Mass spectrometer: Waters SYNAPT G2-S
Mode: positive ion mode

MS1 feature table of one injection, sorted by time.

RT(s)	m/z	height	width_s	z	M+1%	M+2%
18	130.979	2.3e2	13	-	-	-
44	241.030	1.4e3	41	-	-	-
48	114.092	1.3e3	20	-	-	-
48	253.079	1.2e3	17	-	-	-
52	297.107	1.5e3	25	-	-	-
52	152.032	1.3e3	20	-	-	-
56	186.992	1.2e3	16	-	-	-
56	317.018	9.3e2	24	-	-	-
56	230.081	8.8e2	16	-	-	-
56	173.961	8.3e2	16	-	-	-
56	145.966	6.5e2	16	-	-	-
56	250.093	6.0e2	28	-	-	-
56	199.960	5.5e2	12	-	-	-
56	131.951	4.0e2	23	-	-	-
61	197.006	1.3e3	21	-	-	-
61	353.084	1.2e3	20	-	-	-
61	157.014	1.0e3	16	-	-	-
61	111.008	9.0e2	16	-	-	-
61	361.007	5.3e2	20	-	-	-
64	366.041	1.3e3	20	-	-	-
64	230.138	9.1e2	16	-	-	-
64	124.992	7.3e2	23	-	-	-
64	168.981	6.4e2	15	-	-	-
64	406.095	5.3e2	23	-	-	-
64	193.930	4.5e2	36	-	-	-
64	153.912	2.5e2	36	-	-	-
69	181.097	1.4e3	20	-	-	-
69	325.053	1.2e3	28	-	-	-
69	169.098	1.2e3	16	-	-	-
69	122.027	9.5e2	28	-	-	-
69	227.139	6.1e2	16	-	-	-
72	267.077	8.0e2	20	-	-	-
72	280.094	4.2e2	44	-	-	-
72	169.049	4.0e2	23	-	-	-
72	375.186	3.5e2	20	-	-	-
72	196.964	3.2e2	28	-	-	-
72	389.045	2.9e2	16	-	-	-
72	311.123	2.5e2	24	-	-	-
76	260.058	1.0e3	15	-	-	-
76	263.136	5.4e2	33	-	-	-
